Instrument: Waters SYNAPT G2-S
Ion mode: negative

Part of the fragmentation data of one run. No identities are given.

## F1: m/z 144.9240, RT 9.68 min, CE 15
- m_z 100.934 | rel_int 100

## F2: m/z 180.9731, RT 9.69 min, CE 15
- m_z 119.910 | rel_int 100
- m_z 108.024 | rel_int 64
- m_z 92.919 | rel_int 34
- m_z 140.940 | rel_int 32

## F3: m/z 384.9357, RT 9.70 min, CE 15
- m_z 112.986 | rel_int 100
- m_z 183.012 | rel_int 50
- m_z 116.930 | rel_int 47
- m_z 113.940 | rel_int 38
- m_z 321.150 | rel_int 32
- m_z 213.908 | rel_int 28
- m_z 138.907 | rel_int 25
- m_z 115.921 | rel_int 23
- m_z 141.104 | rel_int 22
- m_z 138.970 | rel_int 21
- m_z 300.141 | rel_int 19
- m_z 341.193 | rel_int 18
- m_z 286.841 | rel_int 18
- m_z 339.205 | rel_int 18
- m_z 278.071 | rel_int 17
- m_z 216.850 | rel_int 16
- m_z 252.048 | rel_int 16
- m_z 246.107 | rel_int 14
- m_z 323.166 | rel_int 14
- m_z 206.897 | rel_int 14
- m_z 138.889 | rel_int 13
- m_z 320.230 | rel_int 12

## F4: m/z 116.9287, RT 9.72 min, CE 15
- m_z 99.925 | rel_int 100
- m_z 116.928 | rel_int 37
- m_z 100.923 | rel_int 22
- m_z 114.953 | rel_int 13
- m_z 109.994 | rel_int 12
- m_z 100.130 | rel_int 10
- m_z 113.910 | rel_int 10
- m_z 108.932 | rel_int 8
- m_z 111.972 | rel_int 7
- m_z 53.959 | rel_int 6
- m_z 92.960 | rel_int 6
- m_z 100.928 | rel_int 5

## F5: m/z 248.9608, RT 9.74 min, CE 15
- m_z 116.928 | rel_int 100
- m_z 99.925 | rel_int 40
- m_z 183.102 | rel_int 32
- m_z 114.934 | rel_int 28
- m_z 171.065 | rel_int 27
- m_z 152.046 | rel_int 23

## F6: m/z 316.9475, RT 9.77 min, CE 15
- m_z 112.986 | rel_int 100
- m_z 116.928 | rel_int 76
- m_z 154.888 | rel_int 29
- m_z 222.082 | rel_int 28
- m_z 68.997 | rel_int 24
- m_z 148.896 | rel_int 20
- m_z 276.013 | rel_int 17
- m_z 99.925 | rel_int 16
- m_z 51.023 | rel_int 16
- m_z 271.790 | rel_int 14
- m_z 114.992 | rel_int 12
- m_z 96.962 | rel_int 11
- m_z 134.894 | rel_int 10
- m_z 234.986 | rel_int 10
- m_z 248.081 | rel_int 10

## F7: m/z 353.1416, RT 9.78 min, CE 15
- m_z 183.010 | rel_int 100
- m_z 272.130 | rel_int 80
- m_z 244.136 | rel_int 61
- m_z 200.854 | rel_int 56
- m_z 142.013 | rel_int 54
- m_z 337.215 | rel_int 48
- m_z 325.088 | rel_int 43
- m_z 190.992 | rel_int 41
- m_z 218.989 | rel_int 41
- m_z 99.929 | rel_int 35
- m_z 209.047 | rel_int 35
- m_z 149.101 | rel_int 33
- m_z 214.105 | rel_int 33
- m_z 312.164 | rel_int 33
- m_z 201.115 | rel_int 31
- m_z 225.057 | rel_int 31
- m_z 245.195 | rel_int 28
- m_z 285.841 | rel_int 28
- m_z 209.140 | rel_int 26
- m_z 310.994 | rel_int 26

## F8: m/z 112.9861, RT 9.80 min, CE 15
- m_z 99.925 | rel_int 100
- m_z 80.072 | rel_int 19
- m_z 50.059 | rel_int 10
- m_z 97.931 | rel_int 9
- m_z 72.044 | rel_int 7
- m_z 101.870 | rel_int 6
- m_z 109.052 | rel_int 5

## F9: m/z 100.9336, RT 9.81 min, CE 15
- m_z 100.925 | rel_int 100
- m_z 100.934 | rel_int 50
- m_z 99.929 | rel_int 39
- m_z 100.930 | rel_int 26

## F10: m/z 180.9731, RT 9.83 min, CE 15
- m_z 136.506 | rel_int 100
- m_z 143.900 | rel_int 67
- m_z 57.564 | rel_int 54
- m_z 138.916 | rel_int 51
- m_z 95.014 | rel_int 44

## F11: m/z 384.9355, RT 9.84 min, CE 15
- m_z 112.985 | rel_int 100
- m_z 116.930 | rel_int 96
- m_z 303.974 | rel_int 43
- m_z 198.866 | rel_int 38
- m_z 183.031 | rel_int 36
- m_z 200.058 | rel_int 32
- m_z 199.848 | rel_int 28
- m_z 321.203 | rel_int 28
- m_z 183.010 | rel_int 28
- m_z 226.997 | rel_int 26
- m_z 247.113 | rel_int 26
- m_z 206.900 | rel_int 25
- m_z 275.036 | rel_int 25
- m_z 298.740 | rel_int 24
- m_z 92.922 | rel_int 22
- m_z 339.199 | rel_int 22
- m_z 102.949 | rel_int 21
- m_z 108.989 | rel_int 21
- m_z 136.909 | rel_int 20
- m_z 234.981 | rel_int 20

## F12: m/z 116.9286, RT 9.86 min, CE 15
- m_z 99.926 | rel_int 100
- m_z 116.928 | rel_int 39
- m_z 100.925 | rel_int 24
- m_z 100.086 | rel_int 20
- m_z 101.924 | rel_int 19
- m_z 114.845 | rel_int 14
- m_z 92.095 | rel_int 13
- m_z 73.885 | rel_int 13
- m_z 101.033 | rel_int 12
- m_z 63.985 | rel_int 10
- m_z 108.878 | rel_int 10
- m_z 54.902 | rel_int 10
- m_z 100.921 | rel_int 4

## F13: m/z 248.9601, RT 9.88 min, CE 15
- m_z 226.745 | rel_int 100
- m_z 136.067 | rel_int 74
- m_z 115.921 | rel_int 59
- m_z 112.985 | rel_int 43
- m_z 116.925 | rel_int 32

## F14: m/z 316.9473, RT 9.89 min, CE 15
- m_z 125.931 | rel_int 100
- m_z 244.176 | rel_int 76
- m_z 199.854 | rel_int 62
- m_z 116.929 | rel_int 53
- m_z 216.913 | rel_int 53
- m_z 112.984 | rel_int 47
- m_z 138.911 | rel_int 47
- m_z 162.004 | rel_int 47

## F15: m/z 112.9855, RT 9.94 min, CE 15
- m_z 99.925 | rel_int 100
- m_z 97.932 | rel_int 46
- m_z 91.000 | rel_int 24
- m_z 91.909 | rel_int 22
- m_z 79.957 | rel_int 15

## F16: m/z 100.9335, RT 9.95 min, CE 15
- m_z 100.934 | rel_int 100
- m_z 83.930 | rel_int 30
- m_z 84.930 | rel_int 16

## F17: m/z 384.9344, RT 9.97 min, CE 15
- m_z 116.932 | rel_int 100
- m_z 112.985 | rel_int 67
- m_z 274.786 | rel_int 53
- m_z 239.832 | rel_int 41
- m_z 124.132 | rel_int 34
- m_z 213.835 | rel_int 31
- m_z 225.913 | rel_int 31
- m_z 162.904 | rel_int 30
- m_z 325.184 | rel_int 29
- m_z 232.258 | rel_int 26
- m_z 199.847 | rel_int 23
- m_z 165.129 | rel_int 21
- m_z 206.898 | rel_int 21

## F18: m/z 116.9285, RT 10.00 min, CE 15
- m_z 116.928 | rel_int 100
- m_z 99.925 | rel_int 72
- m_z 79.882 | rel_int 44
- m_z 101.923 | rel_int 41
- m_z 110.061 | rel_int 21
- m_z 77.064 | rel_int 20
- m_z 93.047 | rel_int 20

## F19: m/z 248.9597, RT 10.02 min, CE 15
- m_z 144.974 | rel_int 100
- m_z 112.987 | rel_int 61
- m_z 143.051 | rel_int 55

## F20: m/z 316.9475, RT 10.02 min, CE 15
- m_z 99.926 | rel_int 100
- m_z 275.178 | rel_int 77
- m_z 181.048 | rel_int 51
- m_z 71.017 | rel_int 30
- m_z 229.045 | rel_int 30
- m_z 156.920 | rel_int 28
- m_z 248.057 | rel_int 28

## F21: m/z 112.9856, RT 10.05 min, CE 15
- m_z 99.926 | rel_int 100
- m_z 96.854 | rel_int 21
- m_z 77.949 | rel_int 14
- m_z 109.977 | rel_int 11

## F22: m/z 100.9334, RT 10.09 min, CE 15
- m_z 100.934 | rel_int 100
- m_z 84.931 | rel_int 33

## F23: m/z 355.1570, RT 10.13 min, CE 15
- m_z 355.157 | rel_int 100
- m_z 116.928 | rel_int 89
- m_z 311.166 | rel_int 19
- m_z 117.928 | rel_int 15
- m_z 100.934 | rel_int 14
- m_z 99.926 | rel_int 13
- m_z 293.157 | rel_int 13
- m_z 312.169 | rel_int 9
- m_z 84.937 | rel_int 7
- m_z 225.222 | rel_int 4
- m_z 337.148 | rel_int 4
- m_z 295.158 | rel_int 3
- m_z 83.931 | rel_int 3
- m_z 294.161 | rel_int 3
- m_z 84.100 | rel_int 3
- m_z 310.158 | rel_int 2
- m_z 291.144 | rel_int 2
- m_z 313.164 | rel_int 2
- m_z 135.828 | rel_int 2
- m_z 101.932 | rel_int 2
- m_z 86.954 | rel_int 2
- m_z 276.852 | rel_int 2

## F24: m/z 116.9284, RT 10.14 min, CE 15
- m_z 116.931 | rel_int 100
- m_z 99.926 | rel_int 78
- m_z 100.925 | rel_int 14

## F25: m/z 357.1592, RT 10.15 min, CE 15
- m_z 313.175 | rel_int 100
- m_z 321.341 | rel_int 97
- m_z 199.851 | rel_int 91
- m_z 312.161 | rel_int 84
- m_z 61.989 | rel_int 69
- m_z 118.934 | rel_int 69
- m_z 294.998 | rel_int 69
- m_z 321.240 | rel_int 69
- m_z 253.947 | rel_int 59
- m_z 313.253 | rel_int 59
- m_z 217.963 | rel_int 53
- m_z 224.005 | rel_int 53
- m_z 301.171 | rel_int 53
- m_z 100.927 | rel_int 50
- m_z 123.010 | rel_int 50
- m_z 316.269 | rel_int 50
- m_z 154.884 | rel_int 47
- m_z 178.901 | rel_int 47
- m_z 312.170 | rel_int 44

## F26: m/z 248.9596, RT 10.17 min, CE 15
- m_z 174.069 | rel_int 100
- m_z 112.985 | rel_int 95

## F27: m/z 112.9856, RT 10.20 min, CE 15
- m_z 99.925 | rel_int 100

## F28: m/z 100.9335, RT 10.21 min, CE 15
- m_z 84.241 | rel_int 100
- m_z 83.931 | rel_int 89
- m_z 100.933 | rel_int 45

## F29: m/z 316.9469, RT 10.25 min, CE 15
- m_z 112.985 | rel_int 100
- m_z 117.048 | rel_int 100
- m_z 117.932 | rel_int 71
- m_z 116.930 | rel_int 48
- m_z 228.042 | rel_int 45

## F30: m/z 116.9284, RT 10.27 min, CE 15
- m_z 99.927 | rel_int 100
- m_z 108.105 | rel_int 67
- m_z 94.027 | rel_int 33
- m_z 84.043 | rel_int 24
- m_z 111.102 | rel_int 24
